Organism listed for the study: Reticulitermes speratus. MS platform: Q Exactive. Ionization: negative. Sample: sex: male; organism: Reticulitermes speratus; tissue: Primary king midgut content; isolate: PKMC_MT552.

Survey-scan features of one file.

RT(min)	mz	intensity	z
17.44	339.8384	3.1e4	-
17.44	617.7684	2.9e4	-
17.44	494.8224	2.7e4	-
17.44	456.7884	2.5e4	-
17.44	274.8901	2.3e4	-
17.44	440.8410	1.9e4	-
17.44	250.9078	1.8e4	-
17.44	537.7475	1.7e4	-
17.44	339.8282	1.7e4	-
17.44	362.8647	1.7e4	-
17.44	264.8732	1.7e4	-
17.44	430.8507	1.6e4	-
17.48	363.8769	2.1e4	-
17.48	601.7929	2.0e4	-
17.48	332.9219	1.9e4	-
17.48	430.8852	1.9e4	-
17.48	326.8521	1.5e4	-
17.48	343.8934	1.4e4	-
17.51	349.9449	2.2e4	-
17.51	703.2623	1.4e4	-
17.54	247.9832	3.0e4	-
17.54	357.0612	1.7e4	-
17.58	318.8911	3.7e4	-
17.58	302.9428	2.2e4	-
17.58	407.8260	2.0e4	-
17.58	305.9177	1.9e4	-
17.58	379.1370	1.5e4	-
17.61	521.2137	2.2e4	-
17.61	296.9975	2.1e4	-
17.61	538.8021	1.7e4	-
17.61	351.8669	1.6e4	-
17.61	495.8434	1.5e4	-
17.61	391.8522	1.5e4	-
17.65	572.7911	1.5e4	-
17.68	392.8694	2.2e4	-
17.71	550.7982	2.2e4	-
17.71	341.8802	1.7e4	-
17.71	284.9503	1.7e4	-
17.71	306.9086	1.6e4	-
17.73	427.8575	2.2e4	-
17.73	459.8378	1.6e4	-
17.73	409.8671	1.6e4	-
17.73	493.8200	1.5e4	-
17.75	434.8711	2.7e4	-
17.75	277.8768	2.3e4	-
17.75	411.8819	2.1e4	-
17.75	539.8232	2.0e4	-
17.75	592.8365	1.9e4	-
17.75	338.8745	1.5e4	-
17.75	333.8829	1.5e4	-
17.75	396.8372	1.5e4	-
17.78	601.7936	1.7e4	-
17.78	297.1531	1.6e4	-
17.85	482.8110	4.1e4	-
17.85	366.9055	3.9e4	-
17.85	350.8580	3.4e4	-
17.85	241.9461	2.7e4	-
17.85	395.8643	2.6e4	-
17.85	311.8518	2.4e4	-
17.85	315.0502	2.4e4	-
17.85	307.9372	2.3e4	-
17.85	469.1380	2.2e4	-
17.85	620.7653	2.1e4	-
17.85	440.7916	2.0e4	-
17.85	355.1010	1.8e4	-
17.85	307.8903	1.6e4	-
17.85	405.8637	1.6e4	-
17.85	575.7884	1.6e4	-
17.85	337.9526	1.5e4	-
17.88	485.8398	2.0e4	-
17.88	348.9284	1.7e4	-
17.92	437.8477	3.0e4	-
17.92	511.8183	1.8e4	-
17.92	483.7922	1.6e4	-
17.92	376.8907	1.5e4	-
17.92	381.8584	1.5e4	-
17.99	439.8148	2.0e4	-
17.99	248.9093	1.7e4	-
17.99	452.8443	1.7e4	-
17.99	447.8651	1.5e4	-
18.01	359.8710	2.3e4	-
18.01	363.8770	2.1e4	-
18.01	520.8315	2.0e4	-
18.01	445.8320	1.9e4	-
18.01	268.9725	1.7e4	-
18.01	438.9183	1.6e4	-
18.01	511.7940	1.5e4	-
18.04	530.8669	2.0e4	-
18.04	480.9901	1.5e4	-
18.09	246.9651	1.8e4	-
18.09	404.8667	1.5e4	-
18.09	601.7943	1.5e4	-
18.12	380.8999	2.4e4	-
18.12	489.8107	2.2e4	-
18.12	624.7841	1.9e4	-
18.12	546.8393	1.9e4	-
18.12	410.8120	1.6e4	-
18.15	632.3931	3.9e4	-
18.15	391.8173	2.0e4	-
18.15	440.8411	1.6e4	-
18.15	470.8132	1.5e4	-
18.15	226.9659	1.5e4	-
18.15	500.7844	1.4e4	-
18.19	396.8907	3.1e4	-
18.19	308.9070	1.9e4	-
18.23	459.8747	2.4e4	-
18.26	446.9055	1.8e4	-
18.26	366.8866	1.5e4	-
18.28	430.8851	1.7e4	-
18.31	504.8030	3.3e4	-
18.31	547.1539	1.8e4	-
18.31	370.9315	1.6e4	-
18.31	475.8495	1.5e4	-
18.31	633.3961	1.5e4	-
18.31	378.9077	1.5e4	-
18.33	300.9621	2.1e4	-
18.33	470.8378	1.7e4	-
18.36	664.4197	2.1e4	-
18.36	425.8635	1.6e4	-
18.36	309.9210	1.4e4	-
18.39	492.8554	2.0e4	-
18.39	453.8575	1.8e4	-
18.39	307.8902	1.7e4	-
18.39	271.9215	1.7e4	-
18.39	319.9052	1.5e4	-
18.39	254.9396	1.5e4	-
18.42	268.8741	2.0e4	-
18.42	339.8577	1.8e4	-
18.42	332.9219	1.6e4	-
18.42	391.8522	1.5e4	-
18.45	521.8091	2.4e4	-
18.45	362.8646	1.9e4	-
18.45	264.8728	1.8e4	-
18.45	298.9640	1.8e4	-
18.45	389.8748	1.7e4	-
18.45	238.9123	1.6e4	-
18.45	464.8373	1.5e4	-
18.45	350.8678	1.5e4	-
18.48	604.7937	1.7e4	-
18.48	226.9660	1.5e4	-
18.48	411.8813	1.4e4	-
18.48	334.9510	1.4e4	-
18.54	366.9110	2.6e4	-
18.54	488.8786	2.2e4	-
18.54	591.7620	2.0e4	-
18.54	321.9046	1.9e4	-
18.54	361.9708	1.7e4	-
18.54	529.8009	1.5e4	-
18.57	522.7763	1.5e4	-
18.59	490.8077	3.6e4	-
18.59	354.9574	1.9e4	-
18.59	333.8828	1.8e4	-
18.62	480.3092	2.2e4	-
18.62	323.9101	2.1e4	-
18.62	423.8362	1.8e4	-
18.62	660.7103	1.7e4	-
18.62	525.7704	1.6e4	-
18.62	267.8481	1.6e4	-
18.65	469.8302	2.4e4	-
18.65	558.7947	2.2e4	-
18.65	459.8749	1.8e4	-
18.65	420.8211	1.7e4	-
18.65	434.8714	1.5e4	-
18.65	434.1653	1.5e4	-
18.65	251.9826	1.5e4	-
18.65	506.8018	1.4e4	-
18.68	422.8210	1.7e4	-
18.68	276.9951	1.6e4	-
18.68	332.8603	1.5e4	-
18.71	481.7925	4.4e4	-
18.71	350.9115	4.2e4	-
18.71	535.8057	2.1e4	-
18.71	470.8383	2.0e4	-
18.71	321.8721	2.0e4	-
18.71	537.7471	1.9e4	-
18.71	337.8770	1.8e4	-
18.71	371.0044	1.6e4	-
18.71	338.8750	1.5e4	-
18.74	520.8306	2.1e4	-
18.74	254.9396	1.7e4	-
18.74	703.2613	1.5e4	-
18.77	367.9070	2.4e4	-
18.77	447.8658	1.9e4	-
18.83	409.8672	2.5e4	-
18.83	356.9222	2.0e4	-
18.83	232.9313	1.9e4	-
18.83	475.8115	1.5e4	-
18.89	388.8419	3.4e4	-
18.89	404.9182	1.9e4	-
18.92	533.8067	3.8e4	-
18.92	312.8551	3.1e4	-
18.92	389.8759	2.2e4	-
18.92	302.9428	2.2e4	-
18.92	492.8552	1.9e4	-
18.92	391.8174	1.9e4	-
18.92	316.8009	1.8e4	-
18.92	232.9145	1.6e4	-
18.92	339.8283	1.6e4	-
18.92	390.8374	1.6e4	-
18.92	276.9071	1.5e4	-
18.92	410.8241	1.5e4	-
18.95	396.8381	4.5e4	-
18.95	350.9116	4.3e4	-
18.95	550.7781	4.2e4	-
18.95	556.7949	4.2e4	-
18.95	318.8913	3.6e4	-
18.95	464.8211	3.3e4	-
18.95	487.8105	3.2e4	-
18.95	276.8967	2.8e4	-
18.95	582.7465	2.8e4	-
18.95	330.8069	2.4e4	-
18.95	402.8516	2.3e4	-
18.95	405.8495	2.1e4	-
18.95	583.7445	1.8e4	-
18.95	538.8001	1.8e4	-
18.95	380.8432	1.5e4	-
18.95	350.9233	1.5e4	-
18.99	591.7616	1.9e4	-
18.99	221.8421	1.8e4	-
18.99	461.8071	1.6e4	-
19.02	670.7811	2.5e4	-
19.02	248.9095	1.9e4	-
19.02	430.8860	1.8e4	-
19.02	555.7976	1.4e4	-
19.04	271.9709	2.0e4	-
19.04	491.8239	1.5e4	-
19.04	549.7804	1.5e4	-
19.08	348.8699	1.5e4	-
19.10	371.1477	2.3e4	-
19.10	243.8798	1.6e4	-
19.10	445.8324	1.5e4	-
19.13	539.8235	2.4e4	-
19.13	348.8945	1.5e4	-
19.16	400.8354	1.6e4	-
19.19	476.7752	4.2e4	-
19.19	480.7942	3.5e4	-
19.19	589.7618	3.4e4	-
19.19	456.7879	3.2e4	-
19.19	502.7611	3.2e4	-
19.19	586.8189	3.0e4	-
19.19	424.7969	2.5e4	-
19.19	535.8059	2.3e4	-
19.19	408.8433	2.2e4	-
19.19	438.8555	2.2e4	-
19.19	470.8545	1.7e4	-
19.19	494.7896	1.6e4	-
19.19	451.8439	1.5e4	-
19.19	554.7754	1.5e4	-
19.19	485.7894	1.4e4	-
19.23	326.0645	3.0e4	-
19.23	480.9898	2.0e4	-
19.23	321.9047	1.9e4	-
19.23	343.8932	1.6e4	-
19.25	342.1175	2.1e4	-
19.25	469.8304	2.1e4	-
19.25	382.8842	1.9e4	-
19.25	521.8455	1.7e4	-
19.25	511.8179	1.7e4	-
19.25	377.9378	1.5e4	-
19.29	398.8865	1.6e4	-
19.29	366.8867	1.5e4	-
19.35	618.7872	1.6e4	-
19.38	601.7936	2.4e4	-
19.38	459.8382	2.3e4	-
19.38	492.8045	2.2e4	-
19.38	296.9975	1.5e4	-
19.38	404.9185	1.5e4	-
19.38	459.8747	1.5e4	-
19.41	354.9574	1.7e4	-
19.41	343.0451	1.5e4	-
19.41	304.9585	1.5e4	-
19.43	523.8491	1.8e4	-
19.46	264.8734	1.5e4	-
19.49	475.8495	2.0e4	-
19.49	257.9132	1.5e4	-
19.49	246.9652	1.5e4	-
19.52	424.8329	4.1e4	-
19.52	325.8331	4.1e4	-
19.52	318.9069	3.5e4	-
19.52	478.7776	3.4e4	-
19.52	462.8048	2.8e4	-
19.52	476.7760	2.6e4	-
19.52	417.8549	2.5e4	-
19.52	391.8174	2.0e4	-
19.52	272.8836	1.7e4	-
19.52	333.8829	1.6e4	-
19.52	506.8025	1.5e4	-
19.52	386.8807	1.4e4	-
19.56	620.7648	2.4e4	-
19.56	341.8803	1.9e4	-
19.56	423.8361	1.8e4	-
19.56	537.7830	1.6e4	-
19.56	299.2593	1.6e4	-
19.59	660.7091	2.0e4	-
19.62	321.9049	2.4e4	-
19.62	439.8145	2.0e4	-
19.62	248.9094	1.9e4	-
19.62	434.8926	1.7e4	-
19.62	552.7772	1.6e4	-
19.62	311.8517	1.6e4	-
19.62	452.8458	1.5e4	-
19.66	489.8277	2.3e4	-
19.69	366.9055	2.5e4	-
19.69	339.8578	2.1e4	-
19.69	434.8712	1.9e4	-
19.69	370.9312	1.8e4	-
19.69	313.2384	1.5e4	-
19.72	338.8747	1.6e4	-
19.75	481.7921	3.0e4	-
19.75	504.7819	2.2e4	-
19.75	592.8365	2.1e4	-
19.75	521.8095	2.0e4	-
19.75	276.8966	1.9e4	-
19.75	532.7891	1.6e4	-
19.75	420.8212	1.5e4	-
19.78	518.8308	4.5e4	-
19.78	453.7862	3.3e4	-
19.78	555.7973	2.4e4	-
19.78	378.9075	1.9e4	-
19.78	362.8647	1.6e4	-
19.81	512.3735	2.2e4	-
19.81	308.9069	2.0e4	-
19.81	440.8409	1.6e4	-
19.84	538.8006	1.8e4	-
19.84	248.9812	1.5e4	-
19.84	348.8698	1.4e4	-
19.87	383.8806	1.6e4	-
19.87	488.8784	1.5e4	-
19.87	348.9285	1.5e4	-
19.90	366.9049	2.4e4	-
19.90	530.8662	1.9e4	-
19.90	379.8664	1.8e4	-
19.90	371.1476	1.8e4	-
19.90	430.8852	1.7e4	-
19.90	230.9860	1.6e4	-
19.93	380.8999	1.8e4	-
19.93	445.8318	1.8e4	-
19.95	264.8731	2.0e4	-
19.95	342.0074	1.8e4	-
19.95	284.9502	1.7e4	-
19.95	226.9660	1.5e4	-
20.01	368.8894	1.4e4	-
20.03	634.7610	1.6e4	-
20.03	297.1529	1.6e4	-
20.03	355.1011	1.5e4	-
20.03	243.8799	1.5e4	-
20.06	585.8201	1.9e4	-
20.09	524.7747	4.1e4	-
20.09	318.8910	3.8e4	-
20.09	396.8371	3.3e4	-
20.09	624.7830	3.0e4	-
20.09	473.8381	3.0e4	-
20.09	330.8068	2.7e4	-
20.09	328.8281	2.6e4	-
20.09	366.9111	2.5e4	-
20.09	478.7770	2.0e4	-
20.09	558.7957	1.9e4	-
20.09	402.8517	1.8e4	-
20.09	422.8208	1.7e4	-
20.09	522.7757	1.6e4	-
20.09	422.8383	1.6e4	-
20.09	294.8855	1.5e4	-
20.09	491.8242	1.5e4	-
20.09	361.9710	1.5e4	-
20.13	469.8304	1.9e4	-
20.13	452.7895	1.9e4	-
20.17	469.8646	2.7e4	-
20.17	226.9612	1.6e4	-
20.17	342.8247	1.6e4	-
20.17	670.7795	1.5e4	-
20.17	377.9379	1.4e4	-
20.20	660.7098	2.0e4	-
20.20	383.8803	1.6e4	-
20.20	348.9285	1.6e4	-
20.23	265.8507	2.3e4	-
20.23	440.7913	1.5e4	-
20.23	258.9833	1.5e4	-
20.26	408.8947	1.5e4	-
20.29	475.8090	2.1e4	-
20.29	439.8148	1.9e4	-
20.29	289.9371	1.6e4	-
20.32	384.0547	2.1e4	-
20.32	307.9373	2.1e4	-
20.32	550.7782	1.8e4	-
20.32	546.8392	1.6e4	-
20.32	521.2135	1.5e4	-
20.32	423.8370	1.4e4	-
20.34	346.9245	2.2e4	-
20.34	391.8178	1.7e4	-
20.37	462.8050	1.8e4	-
20.37	601.7941	1.7e4	-
20.37	532.8092	1.6e4	-
20.37	333.8828	1.5e4	-
20.37	296.9133	1.5e4	-
20.37	552.7784	1.5e4	-
20.37	452.7900	1.4e4	-
20.39	447.8654	2.2e4	-
20.39	617.7687	2.1e4	-
20.39	476.8304	2.1e4	-
20.39	494.8229	2.0e4	-
